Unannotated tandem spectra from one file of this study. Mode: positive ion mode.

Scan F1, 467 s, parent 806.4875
strong (>30%): 184.0735 719.4616
medium (5-30%): 623.4841 216.1999 608.2542 139.1189 637.4477 676.5620 671.7530
weak (<5%): 167.9530 135.9849

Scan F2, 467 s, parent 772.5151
strong (>30%): 195.0031 184.0734
medium (5-30%): 578.5253 772.5163 185.0773 196.0071 600.4991
weak (<5%): 373.6776 426.9017 186.0787 601.3264 288.9814

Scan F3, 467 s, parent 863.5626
strong (>30%): 603.5348 184.0732
weak (<5%): 95.0857 109.1014 780.7898 732.5490 823.8318 513.6165 123.1177 550.8269 114.0363 71.0858 137.1321 83.0855

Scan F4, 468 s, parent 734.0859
strong (>30%): 184.0734
medium (5-30%): 185.0769
weak (<5%): 186.0780 86.0964

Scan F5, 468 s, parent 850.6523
strong (>30%): 102.1278
medium (5-30%): 184.0724 577.5115 652.4875 302.2857 571.5245 589.0720 90.0197 78.9961

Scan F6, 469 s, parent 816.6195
strong (>30%): 184.0734
medium (5-30%): 758.5669
weak (<5%): 788.6448 468.4550 487.2002 70.9086 179.1908

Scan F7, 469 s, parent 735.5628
strong (>30%): 184.0735 185.0771
medium (5-30%): 186.0779
weak (<5%): 735.5632 187.0812 86.0963

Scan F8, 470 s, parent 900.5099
strong (>30%): 780.5605 597.4872 146.9820 721.4771
medium (5-30%): 575.4957 204.7973 73.0766

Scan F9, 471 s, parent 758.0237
strong (>30%): 184.0735
weak (<5%): 86.0965

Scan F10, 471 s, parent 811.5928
strong (>30%): 184.0735
medium (5-30%): 185.0774 186.0781 207.9980 627.5355 341.3059
weak (<5%): 86.0964 737.9889 209.0018 598.9003 779.6701 409.8031 381.4235

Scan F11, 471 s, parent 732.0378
strong (>30%): 184.0735
weak (<5%): 86.0965

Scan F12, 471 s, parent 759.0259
strong (>30%): 184.0735
weak (<5%): 185.0770 86.0965

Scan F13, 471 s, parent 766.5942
strong (>30%): 184.0735 577.5191
medium (5-30%): 625.5160
weak (<5%): 766.5922 86.0964 97.1015 578.5247 387.1611 608.6596 83.0857 339.8807 212.0743 150.8491 102.9511

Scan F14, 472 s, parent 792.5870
strong (>30%): 184.0735 651.5261
medium (5-30%): 603.5358 650.5208
weak (<5%): 265.2530 95.0852 339.2910 185.0772 649.5135 241.3048 578.3712 205.7648 461.2318 368.1875 117.0700 93.0700

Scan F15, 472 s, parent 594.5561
strong (>30%): 59.0608
weak (<5%): 408.4172 416.3135 302.2866 167.7969 70.8816

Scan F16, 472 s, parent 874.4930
strong (>30%): 754.5315 695.4589 571.4680
medium (5-30%): 146.9818 549.4818 459.1111 86.0966 748.8585 133.8741 66.0703

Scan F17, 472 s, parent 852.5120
strong (>30%): 571.4717 754.5412 695.4592 146.9815
medium (5-30%): 457.2870 539.9269 549.4886 532.3132 555.0183 408.3521 393.0410 135.0055 62.9780

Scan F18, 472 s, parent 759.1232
strong (>30%): 184.0735
weak (<5%): 185.0770 86.0965

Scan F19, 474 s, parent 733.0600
strong (>30%): 184.0735
weak (<5%): 185.0769 86.0965

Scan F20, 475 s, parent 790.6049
strong (>30%): 184.0735 649.5201
medium (5-30%): 605.5430 732.5560
weak (<5%): 67.0544 95.0855 265.2529 121.1010 109.1014 93.0698 81.0699 650.5251 79.0543 91.0543 97.1011 135.1166 339.2882 105.0700

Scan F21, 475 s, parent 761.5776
strong (>30%): 184.0736 185.0772
medium (5-30%): 186.0780 577.5198
weak (<5%): 761.5790 187.0811 86.0963 341.3051

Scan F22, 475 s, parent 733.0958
strong (>30%): 184.0734
weak (<5%): 185.0769 86.0965

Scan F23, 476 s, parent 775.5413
strong (>30%): 603.5355 184.0739
medium (5-30%): 222.7654 241.2640

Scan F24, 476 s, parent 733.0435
strong (>30%): 184.0733
weak (<5%): 185.0768 86.0964

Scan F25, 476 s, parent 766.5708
strong (>30%): 184.0737
medium (5-30%): 625.5172 577.5162
weak (<5%): 562.8506 573.0276 164.1029 147.1348 375.0893 264.1091

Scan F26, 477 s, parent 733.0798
strong (>30%): 184.0736
weak (<5%): 185.0770 86.0965

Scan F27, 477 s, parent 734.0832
strong (>30%): 184.0735
medium (5-30%): 185.0770
weak (<5%): 186.0778 86.0965

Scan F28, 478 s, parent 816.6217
strong (>30%): 184.0735
medium (5-30%): 758.5640
weak (<5%): 427.1022 631.5493 156.0649 455.1253 485.4144 298.2365 127.0334 232.2762 86.0963 130.1238

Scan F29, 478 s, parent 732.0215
strong (>30%): 184.0735
weak (<5%): 86.0965

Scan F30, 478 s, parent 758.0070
strong (>30%): 184.0735
weak (<5%): 86.0965

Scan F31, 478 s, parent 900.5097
strong (>30%): 780.5503 597.4875 721.4841 146.9821
medium (5-30%): 86.0967 539.6169 211.0719 267.1262

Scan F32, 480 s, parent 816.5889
strong (>30%): 184.0735
medium (5-30%): 758.5696
weak (<5%): 631.5610

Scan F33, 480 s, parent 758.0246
strong (>30%): 184.0735
weak (<5%): 86.0965

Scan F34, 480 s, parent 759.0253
strong (>30%): 184.0735
weak (<5%): 185.0769 86.0965

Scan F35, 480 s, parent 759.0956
strong (>30%): 184.0734
weak (<5%): 185.0769 86.0964

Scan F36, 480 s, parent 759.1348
strong (>30%): 184.0735
weak (<5%): 185.0769 86.0965

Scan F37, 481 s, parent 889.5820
strong (>30%): 629.5516 184.0735
medium (5-30%): 758.5707 95.0858
weak (<5%): 123.1171 110.8740 204.8536 87.0355 116.8580 83.9396

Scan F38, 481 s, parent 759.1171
strong (>30%): 184.0734
weak (<5%): 185.0768 86.0965

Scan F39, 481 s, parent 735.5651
strong (>30%): 184.0735 185.0774
medium (5-30%): 186.0780
weak (<5%): 187.0811 86.0965 577.7471 408.3517 296.8911 167.0924 249.2360

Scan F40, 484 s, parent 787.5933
strong (>30%): 184.0735 185.0771
medium (5-30%): 186.0780 603.5354
weak (<5%): 787.5932 86.0966 187.0815 341.3049

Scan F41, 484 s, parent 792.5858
strong (>30%): 184.0736
weak (<5%): 603.5330 86.0965 792.5834

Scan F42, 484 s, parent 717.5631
strong (>30%): 184.0736
medium (5-30%): 576.5074
weak (<5%): 575.5042 86.0965 185.0768 81.0700 104.1073

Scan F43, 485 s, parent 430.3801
strong (>30%): 430.3815
medium (5-30%): 165.0911 311.2953 252.9194 385.3087 229.8151
weak (<5%): 164.7955 414.7633

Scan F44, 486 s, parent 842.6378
strong (>30%): 184.0735
weak (<5%): 463.2730 798.6066 294.1113 396.1439 444.9303 215.1313 213.9394

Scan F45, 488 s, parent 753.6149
strong (>30%): 184.0735
weak (<5%): 753.6090 86.0965 91.3747

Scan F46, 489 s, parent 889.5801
strong (>30%): 629.5547 184.0741
medium (5-30%): 481.8687 667.0569 293.7233 465.8888 418.3179 103.9268 457.2940 64.9863

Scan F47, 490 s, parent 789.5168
strong (>30%): 604.5403 648.5067 164.0080
medium (5-30%): 184.0737 341.3042 746.4824 789.5204 120.9662 342.3102 95.0856 603.5359 339.2880 588.3116
weak (<5%): 129.8361 295.9372 94.9804 75.9241 98.0061

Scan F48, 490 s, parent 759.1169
strong (>30%): 184.0734
weak (<5%): 185.0769 86.0965

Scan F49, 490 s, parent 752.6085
strong (>30%): 184.0736
weak (<5%): 86.0965 752.6031

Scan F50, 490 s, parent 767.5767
strong (>30%): 184.0736 626.5240
medium (5-30%): 339.2898 340.2929 185.0775
weak (<5%): 203.1797 625.5184 81.0700 83.0855 109.1013 767.5733 135.1171 133.1014 119.0856 95.0855 86.0966 93.0698 67.0545

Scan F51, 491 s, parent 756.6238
strong (>30%): 184.0735
medium (5-30%): 185.0769 186.0779
weak (<5%): 756.6182 187.0821 86.0963 334.7313

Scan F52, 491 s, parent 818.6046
strong (>30%): 184.0735
weak (<5%): 818.6001 86.0965

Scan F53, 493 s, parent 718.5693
strong (>30%): 184.0735
medium (5-30%): 577.5103 185.0772
weak (<5%): 718.5736 576.5064 186.0782 575.5025 86.0964 340.2929 95.0857

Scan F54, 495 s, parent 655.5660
strong (>30%): 655.5731
medium (5-30%): 57.0703 97.1014 81.0701 249.7803 297.6945 100.9717 59.0495

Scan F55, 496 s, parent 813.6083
strong (>30%): 184.0735
medium (5-30%): 185.0772 629.5502 186.0778
weak (<5%): 187.0825 779.4846 142.9667 60.0813 98.0474

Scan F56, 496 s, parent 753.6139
strong (>30%): 184.0735
weak (<5%): 753.6134 86.0965

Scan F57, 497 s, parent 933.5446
strong (>30%): 286.9902 933.5422
medium (5-30%): 656.5682
weak (<5%): 773.5994 655.5599 505.2968 236.1187 251.1196 252.1376 85.0281

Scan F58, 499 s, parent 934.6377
strong (>30%): 629.5516 341.3049
medium (5-30%): 286.9905
weak (<5%): 598.6353 208.2166 75.9443 79.0547

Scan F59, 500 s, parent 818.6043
strong (>30%): 184.0736
weak (<5%): 818.5995 86.0967

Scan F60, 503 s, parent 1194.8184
strong (>30%): 563.2296 675.3464 729.2878 731.4116 619.2899
medium (5-30%): 219.1749 899.5897 787.4770 368.2299 729.1592 376.3876 1104.2960 348.0223 116.9321

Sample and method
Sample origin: Homo sapiens
Acquired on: Thermo Q Exactive Orbitrap
Preparation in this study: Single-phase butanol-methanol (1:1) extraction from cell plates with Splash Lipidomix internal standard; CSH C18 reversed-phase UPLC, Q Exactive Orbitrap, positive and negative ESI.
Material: LNCaP AI cells
Method: positive polarity, reversed-phase C18
Strain: LNCaP AI
Extract: butanol-methanol (1:1)
Sample: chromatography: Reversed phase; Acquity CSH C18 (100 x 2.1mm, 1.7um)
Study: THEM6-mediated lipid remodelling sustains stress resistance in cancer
